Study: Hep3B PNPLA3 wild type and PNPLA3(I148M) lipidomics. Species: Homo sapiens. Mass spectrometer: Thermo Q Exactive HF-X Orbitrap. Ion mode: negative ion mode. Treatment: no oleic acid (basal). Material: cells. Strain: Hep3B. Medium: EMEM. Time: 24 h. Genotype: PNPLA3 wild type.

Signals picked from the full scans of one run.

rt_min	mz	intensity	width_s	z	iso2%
17.46	265.1477	4.0e4	43	-	-
17.49	1378.1082	1.7e5	5	1	42
17.51	1290.1511	5.6e4	8	1	-
17.52	662.6093	7.0e4	5	-	-
17.52	764.6046	4.9e4	8	-	-
17.55	214.3896	4.3e4	7	-	-
17.57	870.7036	2.7e5	6	1	18
17.57	938.6864	1.4e5	21	1	-
17.58	747.6300	2.9e5	4	1	-
17.58	846.6781	6.0e4	15	-	-
17.58	863.6576	5.8e4	19	-	-
17.58	312.1719	4.6e4	57	-	-
17.58	669.6158	4.3e4	4	-	-
17.60	792.6182	4.7e4	4	-	-
17.61	763.6010	8.8e4	14	-	-
17.61	940.6989	5.4e4	43	-	-
17.63	696.6063	5.4e4	4	-	-
17.63	876.6473	3.9e4	5	1	-
17.64	852.6489	3.2e5	7	1	-
17.64	867.6678	6.7e4	31	-	-
17.64	723.6264	5.3e4	5	-	-
17.66	814.6349	2.0e5	9	1	21
17.66	758.6083	8.0e4	6	1	-
17.66	214.3894	4.0e4	10	-	-
17.67	784.6227	1.9e5	7	1	-
17.67	1097.8584	3.7e4	30	-	-
17.69	348.9538	4.5e4	61	-	-
17.69	900.7157	4.4e4	5	1	-
17.70	710.6214	1.2e5	5	-	-
17.70	737.6414	7.6e4	5	1	-
17.70	674.6454	5.4e4	5	-	-
17.72	1085.7785	1.2e5	9	1	29
17.72	719.5861	1.0e5	130	-	-
17.72	711.6260	1.0e5	7	1	-
17.72	1834.4277	7.8e4	4	1	-
17.72	704.6568	6.9e4	6	1	-
17.72	834.6284	5.3e4	8	-	-
17.72	773.6429	5.0e4	14	-	-
17.72	772.6440	4.2e4	7	-	-
17.72	766.6015	4.1e4	5	-	-
17.72	1766.4372	3.9e4	5	1	-
17.73	866.6641	1.2e5	30	-	-
17.73	684.6070	1.0e5	6	-	-
17.73	642.5958	6.6e4	5	1	-
17.75	782.6109	3.9e4	22	-	-
17.77	682.6362	1.5e5	6	1	-
17.77	750.6238	1.4e5	6	1	-
17.77	864.6495	8.2e4	7	1	-
17.77	248.9450	4.9e4	25	-	-
17.78	985.7475	1.2e5	8	1	25
17.78	861.5932	4.8e4	15	-	-
17.81	1037.7792	3.0e5	8	1	22
17.83	843.5925	1.2e5	22	-	-
17.83	786.6380	8.4e4	6	1	-
17.83	692.6562	4.1e4	5	-	-
17.84	839.6185	4.5e4	26	-	-
17.84	227.9814	4.0e4	28	-	-
17.86	878.6632	8.3e4	6	1	-
17.88	524.5127	9.7e4	100	-	-
17.88	326.1872	5.6e4	4	-	-
17.88	203.9405	5.0e4	74	-	-
17.89	854.6627	2.2e5	6	1	-
17.89	1344.2714	1.9e5	5	1	-
17.89	792.6170	8.5e4	5	-	-
17.89	332.9217	6.5e4	6	-	-
17.89	567.5359	5.8e4	26	-	-
17.89	402.9842	5.1e4	8	-	-
17.89	1367.8989	4.6e4	14	-	-
17.89	902.6853	4.1e4	7	-	-
17.91	780.6719	1.7e5	5	1	-
17.91	214.3938	1.6e5	6	-	-
17.91	1334.2420	1.5e5	4	1	75
17.91	204.9398	1.5e5	120	-	-
17.91	244.9851	1.4e5	313	-	-
17.91	446.9053	1.2e5	9	-	-
17.91	668.6123	1.2e5	6	-	-
17.91	694.9646	1.1e5	5	-	-
17.91	694.2893	9.5e4	5	-	-
17.91	588.8973	9.5e4	8	-	-
17.91	700.0015	8.1e4	4	-	-
17.91	689.3319	7.2e4	4	-	-
17.91	504.9367	6.7e4	6	-	-
17.91	202.9390	6.7e4	156	-	-
17.91	302.8326	6.3e4	6	-	-
17.91	744.5970	6.1e4	13	-	-
17.91	536.8840	5.5e4	13	-	-
17.91	724.8739	5.1e4	7	-	-
17.91	442.8939	4.8e4	8	-	-
17.91	692.8548	4.0e4	8	-	-
17.91	243.1599	3.9e4	53	-	-
17.92	523.5092	2.0e5	142	-	-
17.92	852.6485	1.4e5	6	1	-
17.92	230.9312	7.3e4	138	-	-
17.92	514.8927	7.2e4	26	-	-
17.92	242.9943	5.3e4	12	-	-
17.94	884.7199	2.6e5	8	1	-
17.95	873.7070	3.7e5	23	1	17
17.95	275.0763	4.2e4	23	-	-
17.96	941.6969	5.2e4	33	1	-
17.96	778.5584	3.9e4	14	-	-
